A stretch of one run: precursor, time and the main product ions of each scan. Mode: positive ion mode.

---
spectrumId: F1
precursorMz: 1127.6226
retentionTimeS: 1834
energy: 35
peak_mz: [598.8956]
intensity: [100]

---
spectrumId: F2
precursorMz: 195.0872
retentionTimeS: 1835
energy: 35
peak_mz: [88.9110, 110.1111, 127.1222, 132.9467, 134.8792, 137.9548, 152.9816, 153.9328, 163.8373, 176.9161]
intensity: [5, 4, 4, 10, 4, 100, 8, 6, 6, 7]

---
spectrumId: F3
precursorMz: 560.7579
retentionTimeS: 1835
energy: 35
peak_mz: [408.6989, 548.4972, 551.3489]
intensity: [18, 100, 42]

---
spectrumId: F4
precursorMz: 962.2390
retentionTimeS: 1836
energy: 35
peak_mz: [470.1773, 909.4099, 944.6743]
intensity: [19, 61, 100]

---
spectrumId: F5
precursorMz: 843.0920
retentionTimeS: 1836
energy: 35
peak_mz: [509.9742, 708.0262]
intensity: [100, 52]

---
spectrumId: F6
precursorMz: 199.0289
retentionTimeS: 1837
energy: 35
peak_mz: [82.9161, 92.9746, 96.8976, 124.1477, 125.1122, 126.9116, 136.0681, 154.1581, 157.8455, 181.0655]
intensity: [57, 27, 35, 18, 19, 22, 23, 32, 100, 70]

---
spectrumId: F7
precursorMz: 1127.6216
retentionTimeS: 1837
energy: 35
peak_mz: [300.9591, 328.1811, 457.4548, 1084.5471, 1109.5923]
intensity: [21, 30, 56, 78, 100]

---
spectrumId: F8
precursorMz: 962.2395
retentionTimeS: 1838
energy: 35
peak_mz: [684.2020, 763.7254, 842.1297, 935.2922]
intensity: [47, 100, 20, 56]

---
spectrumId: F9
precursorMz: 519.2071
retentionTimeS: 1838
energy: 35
peak_mz: [356.1326, 377.1911, 414.6987, 438.7222, 471.0461, 477.9464, 480.7537, 501.1757]
intensity: [31, 12, 16, 51, 17, 100, 8, 95]

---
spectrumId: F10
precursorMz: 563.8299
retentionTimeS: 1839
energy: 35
peak_mz: [408.1910, 412.3608]
intensity: [30, 100]

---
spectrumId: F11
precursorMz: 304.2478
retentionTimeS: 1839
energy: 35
peak_mz: [199.0120, 250.0502, 258.1257, 262.8139, 263.7642, 268.1094, 280.7381, 283.2139, 286.2916, 287.0123]
intensity: [19, 12, 19, 100, 52, 12, 12, 27, 54, 42]

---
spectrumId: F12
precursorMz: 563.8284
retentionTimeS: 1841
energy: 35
peak_mz: [257.2180, 419.1352, 535.9661, 556.1447]
intensity: [19, 19, 26, 100]

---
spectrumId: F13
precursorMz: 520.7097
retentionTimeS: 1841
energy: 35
peak_mz: [374.1979, 391.4783, 433.3069, 441.2839, 474.1584, 478.0029, 484.7944, 500.1846, 503.0701, 506.8090]
intensity: [47, 23, 100, 26, 77, 33, 78, 25, 56, 92]

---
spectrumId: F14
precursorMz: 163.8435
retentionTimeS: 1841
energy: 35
peak_mz: [78.9706, 93.1284, 107.0358, 123.0554, 146.9875]
intensity: [7, 7, 22, 15, 100]

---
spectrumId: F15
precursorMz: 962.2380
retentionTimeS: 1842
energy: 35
peak_mz: [501.0554, 586.3969, 934.0389]
intensity: [100, 16, 41]

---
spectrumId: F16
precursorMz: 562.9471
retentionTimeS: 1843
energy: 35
peak_mz: [411.1760, 414.1302, 466.5018, 503.0719, 519.2053, 544.9213]
intensity: [8, 76, 54, 100, 85, 40]

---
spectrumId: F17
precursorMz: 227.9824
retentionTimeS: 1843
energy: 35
peak_mz: [169.0812, 186.9505, 217.9078]
intensity: [4, 100, 7]

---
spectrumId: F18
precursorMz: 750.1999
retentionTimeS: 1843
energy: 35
peak_mz: [314.9846, 540.1736, 603.6107, 604.3884, 713.7519, 732.1656]
intensity: [36, 16, 59, 32, 100, 14]

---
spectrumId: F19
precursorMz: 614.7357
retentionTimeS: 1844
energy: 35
peak_mz: [181.2770, 575.8298, 580.3222, 595.0433]
intensity: [22, 15, 100, 11]

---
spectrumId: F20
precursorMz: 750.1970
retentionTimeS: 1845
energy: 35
peak_mz: [509.4341, 704.5130, 732.5833]
intensity: [39, 100, 31]

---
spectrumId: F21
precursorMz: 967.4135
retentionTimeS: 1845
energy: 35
peak_mz: [508.6690, 511.8611, 813.1031, 892.7636, 918.7734, 957.8710]
intensity: [42, 23, 60, 31, 100, 62]

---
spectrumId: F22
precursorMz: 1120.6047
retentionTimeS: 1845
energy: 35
peak_mz: [705.8365, 790.2554, 990.5435, 1076.8271, 1084.3260]
intensity: [24, 29, 100, 93, 89]

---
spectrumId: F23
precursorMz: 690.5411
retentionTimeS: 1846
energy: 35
peak_mz: [646.8055, 672.0247, 673.0992]
intensity: [100, 85, 16]

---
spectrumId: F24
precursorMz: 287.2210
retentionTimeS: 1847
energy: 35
peak_mz: [163.0979, 177.0662, 185.9652, 198.9609, 223.1904, 232.2471, 242.9291, 246.1429, 270.0216]
intensity: [38, 24, 39, 68, 82, 76, 19, 100, 98]

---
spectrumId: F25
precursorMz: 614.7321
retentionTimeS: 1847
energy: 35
peak_mz: [560.4055, 587.7333, 595.4066, 596.4029]
intensity: [13, 18, 100, 16]

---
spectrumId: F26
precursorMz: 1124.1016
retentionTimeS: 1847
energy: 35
peak_mz: [703.6177, 1053.4420, 1061.1147, 1077.7360]
intensity: [28, 100, 47, 22]

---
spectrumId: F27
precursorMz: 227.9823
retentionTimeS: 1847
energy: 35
peak_mz: [186.9168, 205.0574, 208.0081, 210.0467]
intensity: [100, 4, 4, 5]

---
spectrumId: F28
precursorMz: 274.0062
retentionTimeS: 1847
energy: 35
peak_mz: [162.8588, 183.0245, 199.0858, 217.0198, 229.2580, 238.0691, 246.0369]
intensity: [26, 41, 52, 19, 81, 12, 100]

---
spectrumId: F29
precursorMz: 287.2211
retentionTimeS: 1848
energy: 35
peak_mz: [163.1464, 168.9884, 175.0558, 177.0974, 186.9009, 227.0983, 245.8362, 249.0476, 269.1620, 278.3272]
intensity: [14, 12, 25, 6, 11, 20, 21, 8, 100, 24]

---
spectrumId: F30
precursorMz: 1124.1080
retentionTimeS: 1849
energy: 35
peak_mz: [686.6923, 959.5928, 1036.5731, 1101.8964]
intensity: [20, 55, 26, 100]

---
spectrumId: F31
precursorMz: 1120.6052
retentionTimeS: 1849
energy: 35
peak_mz: [336.6344, 989.8394, 1095.3361]
intensity: [100, 95, 37]

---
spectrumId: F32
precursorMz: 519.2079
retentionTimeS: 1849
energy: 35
peak_mz: [457.3458, 469.8156, 471.4832, 473.0642, 475.0944, 477.8976, 491.0807, 492.3973, 501.3015, 503.2673]
intensity: [94, 58, 49, 70, 58, 67, 56, 100, 44, 69]

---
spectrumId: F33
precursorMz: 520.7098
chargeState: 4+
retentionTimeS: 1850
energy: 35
peak_mz: [1883.9694, 1895.2975, 1925.2723, 1930.8619, 1978.3698, 1979.2747, 1986.3407, 1988.0526, 1991.2135, 1994.0582]
intensity: [100, 23, 41, 67, 34, 49, 59, 32, 25, 28]

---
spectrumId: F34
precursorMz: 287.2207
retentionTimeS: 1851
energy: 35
peak_mz: [148.1338, 188.9901, 208.9765, 223.0787, 225.0075, 241.2407, 245.8745, 255.0081, 269.1882, 270.0766]
intensity: [10, 20, 16, 9, 10, 16, 21, 13, 100, 11]

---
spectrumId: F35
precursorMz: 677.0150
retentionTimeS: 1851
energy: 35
peak_mz: [325.0190, 430.5528, 659.7723, 666.9210]
intensity: [18, 13, 30, 100]

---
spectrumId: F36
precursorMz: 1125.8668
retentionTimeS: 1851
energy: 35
peak_mz: [892.0950]
intensity: [100]

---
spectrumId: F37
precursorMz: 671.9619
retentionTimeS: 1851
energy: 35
peak_mz: [288.2034, 319.1989, 625.5135, 633.8227, 653.0356]
intensity: [100, 47, 32, 62, 53]

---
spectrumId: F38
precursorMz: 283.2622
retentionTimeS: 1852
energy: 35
peak_mz: [129.0998, 132.9896, 134.9567, 164.8899, 212.8302, 241.0976, 247.2562, 255.0967, 265.3333, 267.1882]
intensity: [10, 8, 9, 7, 10, 26, 24, 18, 100, 12]

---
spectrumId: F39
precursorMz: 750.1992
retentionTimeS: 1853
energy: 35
peak_mz: [522.5554, 658.2935, 721.7807, 732.9329]
intensity: [85, 11, 13, 100]

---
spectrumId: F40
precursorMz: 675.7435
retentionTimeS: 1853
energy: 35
peak_mz: [498.0792, 585.0327, 631.3886, 666.6674]
intensity: [75, 57, 100, 58]

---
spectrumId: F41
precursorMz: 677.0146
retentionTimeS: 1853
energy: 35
peak_mz: [625.0459, 655.8713]
intensity: [100, 28]

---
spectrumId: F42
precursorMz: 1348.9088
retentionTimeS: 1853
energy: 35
peak_mz: [1131.2035]
intensity: [100]

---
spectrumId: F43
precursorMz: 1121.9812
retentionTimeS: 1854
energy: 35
peak_mz: [678.1893, 746.2065, 758.2069, 877.9980, 890.1002, 970.1006, 990.0574, 991.0444, 1100.2638, 1103.7183]
intensity: [9, 12, 8, 23, 33, 8, 100, 24, 6, 8]

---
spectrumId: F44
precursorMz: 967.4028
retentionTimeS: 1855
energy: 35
peak_mz: [635.3198, 754.3738, 857.2261, 936.3913]
intensity: [23, 26, 9, 100]

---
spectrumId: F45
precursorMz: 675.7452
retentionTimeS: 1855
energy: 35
peak_mz: [214.2363, 586.2687, 637.6277, 650.7173, 658.1271]
intensity: [99, 100, 49, 59, 31]

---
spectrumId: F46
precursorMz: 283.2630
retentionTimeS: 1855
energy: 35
peak_mz: [90.9793, 108.9292, 120.9267, 149.0791, 177.1104, 227.1641, 247.1046, 254.2770, 255.2643, 265.3266]
intensity: [6, 16, 5, 27, 4, 7, 4, 5, 9, 100]

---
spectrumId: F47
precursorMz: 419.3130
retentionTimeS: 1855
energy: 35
peak_mz: [126.9009, 253.0171, 401.5629]
intensity: [53, 77, 100]

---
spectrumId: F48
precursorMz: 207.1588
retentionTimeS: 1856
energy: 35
peak_mz: [123.1157, 132.9780, 144.9830, 150.9268, 160.9768, 189.0670]
intensity: [6, 63, 22, 100, 7, 20]

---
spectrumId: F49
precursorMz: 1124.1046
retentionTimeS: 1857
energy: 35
peak_mz: [991.1143, 1025.4447, 1034.6088, 1105.5897]
intensity: [32, 35, 100, 81]

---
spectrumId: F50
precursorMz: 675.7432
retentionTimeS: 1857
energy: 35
peak_mz: [609.6131, 657.0901]
intensity: [100, 7]

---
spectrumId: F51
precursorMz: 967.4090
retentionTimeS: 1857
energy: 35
peak_mz: [903.7542, 923.8940, 940.1162]
intensity: [37, 49, 100]

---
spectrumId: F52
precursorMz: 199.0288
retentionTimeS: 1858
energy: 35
peak_mz: [82.9492, 83.8893, 101.1345, 111.1485, 121.0655, 127.9525, 135.0276, 157.9363, 163.0471, 170.7979]
intensity: [50, 28, 13, 41, 28, 14, 100, 95, 58, 35]

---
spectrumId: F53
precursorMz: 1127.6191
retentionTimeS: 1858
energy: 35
peak_mz: [814.3500]
intensity: [100]

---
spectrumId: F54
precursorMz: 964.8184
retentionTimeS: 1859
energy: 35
peak_mz: [928.4686]
intensity: [100]

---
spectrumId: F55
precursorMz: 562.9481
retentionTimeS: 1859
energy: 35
peak_mz: [421.3831, 460.0766, 488.0349, 491.9116, 493.1671, 534.6033, 536.2114, 544.2352, 545.1998, 550.7980]
intensity: [8, 48, 8, 38, 13, 30, 100, 38, 6, 42]

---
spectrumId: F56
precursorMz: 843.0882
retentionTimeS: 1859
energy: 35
peak_mz: [567.4047, 769.6016, 805.1479]
intensity: [37, 100, 74]

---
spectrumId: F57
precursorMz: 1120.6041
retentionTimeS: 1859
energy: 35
peak_mz: [308.6628, 876.1876]
intensity: [100, 31]

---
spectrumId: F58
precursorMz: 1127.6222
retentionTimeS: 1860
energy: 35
peak_mz: [686.1104, 879.5137]
intensity: [100, 81]

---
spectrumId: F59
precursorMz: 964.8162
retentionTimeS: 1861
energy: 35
peak_mz: [299.8939, 472.3050, 931.4788, 933.9296]
intensity: [21, 97, 54, 100]

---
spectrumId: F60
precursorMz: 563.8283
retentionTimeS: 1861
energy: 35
peak_mz: [227.1203, 325.4010, 437.9772, 462.3616, 517.6313, 522.6492]
intensity: [26, 37, 42, 100, 41, 15]

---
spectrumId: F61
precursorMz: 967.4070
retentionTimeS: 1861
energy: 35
peak_mz: [867.2125, 925.3486]
intensity: [100, 87]

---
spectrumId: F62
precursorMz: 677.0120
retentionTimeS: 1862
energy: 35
peak_mz: [518.3525, 577.0483, 615.4644, 659.3525, 665.0923]
intensity: [58, 49, 96, 100, 26]

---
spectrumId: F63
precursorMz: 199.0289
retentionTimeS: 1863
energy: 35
peak_mz: [82.9681, 94.9315, 107.0122, 111.0020, 121.0241, 125.0793, 139.0541, 157.9261, 163.1055]
intensity: [18, 6, 7, 31, 14, 4, 16, 100, 16]

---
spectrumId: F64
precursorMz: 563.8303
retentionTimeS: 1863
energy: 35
peak_mz: [464.7526, 493.2837, 528.0319, 545.0591, 545.9772, 554.2529]
intensity: [39, 100, 31, 50, 50, 62]

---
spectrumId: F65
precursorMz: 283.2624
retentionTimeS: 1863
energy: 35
peak_mz: [94.8935, 148.8904, 185.0305, 213.2019, 236.9133, 241.1794, 242.0105, 247.3000, 255.2227, 265.1513]
intensity: [10, 10, 7, 7, 18, 43, 27, 37, 10, 100]

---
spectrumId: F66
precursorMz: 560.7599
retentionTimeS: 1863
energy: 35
peak_mz: [471.0411, 514.9708, 524.4548]
intensity: [100, 91, 31]

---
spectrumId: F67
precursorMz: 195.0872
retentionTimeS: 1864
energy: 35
peak_mz: [88.8939, 137.9071, 153.9681, 176.9850]
intensity: [6, 100, 20, 15]

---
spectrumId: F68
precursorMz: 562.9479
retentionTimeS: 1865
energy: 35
peak_mz: [524.0692]
intensity: [100]

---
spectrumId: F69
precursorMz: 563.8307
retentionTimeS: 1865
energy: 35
peak_mz: [308.8718, 518.0389, 546.7809, 549.0485]
intensity: [56, 60, 51, 100]

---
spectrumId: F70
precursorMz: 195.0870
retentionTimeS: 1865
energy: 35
peak_mz: [110.1307, 138.0116, 139.0465, 152.9416, 153.9317, 177.1623, 180.1453]
intensity: [8, 100, 13, 9, 5, 18, 5]

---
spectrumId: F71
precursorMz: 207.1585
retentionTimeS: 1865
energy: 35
peak_mz: [88.9531, 145.1040, 151.0929, 161.1465, 162.9016]
intensity: [6, 62, 100, 11, 6]

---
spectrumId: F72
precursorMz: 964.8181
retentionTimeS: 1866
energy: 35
peak_mz: [401.5970]
intensity: [100]

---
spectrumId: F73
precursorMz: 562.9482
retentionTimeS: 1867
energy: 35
peak_mz: [518.8811, 544.5181]
intensity: [73, 100]

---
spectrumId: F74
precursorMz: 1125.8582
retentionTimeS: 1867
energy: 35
peak_mz: [890.2148]
intensity: [100]

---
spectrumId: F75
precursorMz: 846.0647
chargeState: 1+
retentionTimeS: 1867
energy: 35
peak_mz: [259.2444, 661.8997, 758.0294, 828.6769]
intensity: [73, 19, 100, 72]

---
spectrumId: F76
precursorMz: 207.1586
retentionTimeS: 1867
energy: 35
peak_mz: [88.9716, 100.8662, 132.9564, 145.0425, 147.0248, 151.0395, 189.1767]
intensity: [9, 5, 16, 23, 11, 100, 16]

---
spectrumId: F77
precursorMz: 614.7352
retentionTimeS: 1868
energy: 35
peak_mz: [545.0576, 577.1764, 600.8140]
intensity: [20, 100, 92]

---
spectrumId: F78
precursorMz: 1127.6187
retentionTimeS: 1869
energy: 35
peak_mz: [1106.6460, 1115.6582]
intensity: [100, 20]

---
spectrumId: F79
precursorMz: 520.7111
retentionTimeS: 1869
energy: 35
peak_mz: [266.9265, 408.0329, 416.3442, 464.3808, 477.9805, 485.1853, 486.4542, 502.0923, 503.5599, 518.5256]
intensity: [26, 27, 62, 60, 30, 100, 70, 37, 69, 90]

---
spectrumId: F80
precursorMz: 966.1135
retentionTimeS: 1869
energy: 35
peak_mz: [372.2844, 399.0423, 635.0748]
intensity: [58, 67, 100]

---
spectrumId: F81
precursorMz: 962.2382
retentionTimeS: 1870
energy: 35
peak_mz: [305.9546, 863.6498]
intensity: [100, 33]

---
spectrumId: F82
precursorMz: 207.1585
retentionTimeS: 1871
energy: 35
peak_mz: [88.9111, 106.9661, 118.8435, 133.0003, 144.9496, 149.0771, 151.0566, 161.1501, 189.2183]
intensity: [25, 7, 6, 65, 51, 5, 100, 21, 26]

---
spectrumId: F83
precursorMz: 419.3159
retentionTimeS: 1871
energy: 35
peak_mz: [146.8113, 169.0820, 273.1453, 273.9360, 274.7775, 293.1710, 360.1087, 378.2295, 395.8170, 401.1437]
intensity: [17, 17, 30, 17, 98, 100, 43, 87, 43, 17]

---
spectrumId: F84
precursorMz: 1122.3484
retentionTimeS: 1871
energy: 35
peak_mz: [490.2849, 567.1567, 646.3330, 674.0982, 678.2281, 678.9755, 778.1165, 779.2705, 990.1987, 991.1523]
intensity: [21, 17, 15, 18, 34, 15, 34, 18, 100, 27]

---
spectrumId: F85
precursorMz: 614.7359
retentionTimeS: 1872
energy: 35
peak_mz: [541.1797, 588.8602, 596.0259]
intensity: [54, 100, 50]

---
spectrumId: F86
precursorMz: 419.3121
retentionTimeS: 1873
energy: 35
peak_mz: [167.0557, 233.2189, 291.1675, 293.2145, 378.3766, 405.2100]
intensity: [24, 20, 23, 54, 51, 100]

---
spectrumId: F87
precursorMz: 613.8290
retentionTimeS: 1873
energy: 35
peak_mz: [225.7149, 477.4255, 607.5421]
intensity: [100, 31, 55]

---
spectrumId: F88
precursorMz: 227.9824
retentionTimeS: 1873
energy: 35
peak_mz: [184.0100, 186.9817]
intensity: [6, 100]

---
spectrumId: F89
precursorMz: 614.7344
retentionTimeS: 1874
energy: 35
peak_mz: [518.3960, 542.0103, 562.1328, 565.3842, 571.1473, 573.5788, 590.8434, 596.2376, 597.2635, 606.1482]
intensity: [99, 37, 71, 50, 76, 92, 100, 90, 67, 60]

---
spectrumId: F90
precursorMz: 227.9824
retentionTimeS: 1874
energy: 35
peak_mz: [186.8883]
intensity: [100]

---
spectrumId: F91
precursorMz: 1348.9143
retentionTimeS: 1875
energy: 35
peak_mz: [710.4810, 1306.6851]
intensity: [100, 39]

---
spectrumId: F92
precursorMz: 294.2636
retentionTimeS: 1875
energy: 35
peak_mz: [142.9283, 216.9863, 249.0839, 253.1592, 253.9741, 265.9032, 276.2865, 276.9630]
intensity: [6, 5, 100, 6, 6, 8, 5, 4]

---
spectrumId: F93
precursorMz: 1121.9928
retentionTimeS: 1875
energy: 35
peak_mz: [415.4662, 666.9695, 777.9836, 857.8917, 878.0165, 879.0339, 880.0258, 890.2953, 990.0403, 991.5571]
intensity: [25, 23, 46, 21, 49, 19, 15, 53, 100, 26]

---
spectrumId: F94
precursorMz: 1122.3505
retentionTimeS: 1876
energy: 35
peak_mz: [778.0515, 790.2563, 791.3895, 876.2471, 877.6796, 890.1483, 891.4646, 990.1105, 990.7664, 991.4028]
intensity: [28, 25, 12, 10, 12, 37, 13, 100, 18, 28]

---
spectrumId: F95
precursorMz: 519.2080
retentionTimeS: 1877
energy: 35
peak_mz: [298.8873, 458.2089, 482.9349, 497.5914, 501.2915, 502.8480]
intensity: [99, 100, 19, 52, 75, 27]

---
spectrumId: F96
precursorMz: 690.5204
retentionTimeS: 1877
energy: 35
peak_mz: [614.8666, 637.8383, 674.0322]
intensity: [27, 100, 81]

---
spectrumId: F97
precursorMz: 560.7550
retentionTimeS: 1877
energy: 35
peak_mz: [320.8962, 519.9399]
intensity: [54, 100]

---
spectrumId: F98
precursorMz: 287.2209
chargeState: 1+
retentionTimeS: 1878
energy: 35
peak_mz: [148.9957, 159.1851, 163.0453, 185.1322, 198.9450, 227.0261, 259.2461, 269.2549, 270.2250, 271.0975]
intensity: [6, 9, 8, 8, 9, 15, 9, 100, 6, 11]

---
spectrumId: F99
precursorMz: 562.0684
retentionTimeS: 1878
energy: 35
peak_mz: [325.0811, 335.2855, 410.1751, 509.0273, 513.2908, 520.4521, 524.1376, 525.5627, 553.9271]
intensity: [23, 59, 15, 34, 100, 15, 46, 22, 54]

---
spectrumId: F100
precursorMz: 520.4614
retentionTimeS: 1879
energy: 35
peak_mz: [464.9948, 502.4526, 504.1042, 506.6082]
intensity: [38, 100, 96, 77]

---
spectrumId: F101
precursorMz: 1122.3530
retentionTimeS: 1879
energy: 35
peak_mz: [667.3798, 744.6484, 766.2966, 777.9001, 858.1001, 870.1658, 878.0286, 891.0498, 990.2615, 1078.3999]
intensity: [27, 13, 13, 44, 25, 40, 55, 16, 100, 12]

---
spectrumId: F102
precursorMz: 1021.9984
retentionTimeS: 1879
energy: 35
peak_mz: [343.3065, 678.1085, 790.1537]
intensity: [18, 100, 29]

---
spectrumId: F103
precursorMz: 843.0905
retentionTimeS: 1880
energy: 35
peak_mz: [680.0035, 798.4120, 799.7248, 824.8409, 825.6121]
intensity: [90, 100, 84, 33, 87]

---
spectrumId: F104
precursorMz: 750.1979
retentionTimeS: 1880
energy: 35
peak_mz: [208.2054, 278.2882, 518.8940, 731.6347, 739.7693]
intensity: [17, 38, 8, 52, 100]

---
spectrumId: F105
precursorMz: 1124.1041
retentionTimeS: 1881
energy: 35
peak_mz: [305.9781, 617.3185, 739.3263, 989.6201, 1050.8118]
intensity: [29, 19, 21, 100, 18]

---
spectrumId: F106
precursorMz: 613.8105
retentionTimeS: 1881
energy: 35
peak_mz: [263.6871, 354.4824, 488.4449]
intensity: [77, 100, 64]

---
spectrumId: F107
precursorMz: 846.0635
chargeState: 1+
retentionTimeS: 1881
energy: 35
peak_mz: [252.6663, 270.7288, 274.7524]
intensity: [25, 100, 14]

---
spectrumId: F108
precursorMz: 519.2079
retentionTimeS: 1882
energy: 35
peak_mz: [372.0917, 394.0853, 447.3751, 472.9829, 474.1768, 500.9290, 503.3072]
intensity: [26, 6, 50, 33, 63, 100, 19]

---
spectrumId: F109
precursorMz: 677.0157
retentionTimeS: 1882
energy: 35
peak_mz: [587.4344, 652.5575, 658.6356]
intensity: [100, 21, 39]

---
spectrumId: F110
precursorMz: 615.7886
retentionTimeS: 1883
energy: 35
peak_mz: [203.9471, 389.0643]
intensity: [50, 100]

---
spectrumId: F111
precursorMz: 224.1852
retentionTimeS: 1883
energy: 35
peak_mz: [178.0287, 182.9267, 196.0764, 207.0418]
intensity: [5, 100, 7, 81]

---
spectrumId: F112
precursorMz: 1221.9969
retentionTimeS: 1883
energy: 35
peak_mz: [777.6602, 778.3080, 877.9521, 890.1123, 970.3596, 977.8727, 978.6573, 990.1903, 1090.2255, 1091.2070]
intensity: [21, 23, 31, 22, 12, 48, 20, 54, 100, 23]

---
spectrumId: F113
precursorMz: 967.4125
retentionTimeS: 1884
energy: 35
peak_mz: [454.1854, 825.2604]
intensity: [62, 100]

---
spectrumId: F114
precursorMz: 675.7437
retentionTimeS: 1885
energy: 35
peak_mz: [259.5691, 605.1066, 637.8718, 657.7128]
intensity: [100, 85, 56, 63]

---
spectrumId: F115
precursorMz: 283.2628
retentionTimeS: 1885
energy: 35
peak_mz: [124.9102, 144.9773, 169.2056, 183.1362, 185.0000, 227.1408, 237.1299, 241.0191, 265.1099, 265.8576]
intensity: [8, 12, 8, 11, 10, 9, 11, 65, 100, 8]

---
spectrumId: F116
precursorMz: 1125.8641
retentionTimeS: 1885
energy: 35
peak_mz: [358.9013, 576.2310, 1090.8599]
intensity: [100, 73, 76]

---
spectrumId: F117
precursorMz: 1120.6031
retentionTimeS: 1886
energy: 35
peak_mz: [541.0646, 549.7266, 723.4330, 755.5188, 989.9084]
intensity: [32, 97, 55, 78, 100]

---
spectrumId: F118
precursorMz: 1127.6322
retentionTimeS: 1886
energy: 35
peak_mz: [314.7576, 1110.9314]
intensity: [18, 100]

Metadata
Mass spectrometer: LTQ-FT (Thermo Fisher Scientific)
Run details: blank or medium control
Dataset: Untargeted metabolome analysis of foods using LC-MS (1)
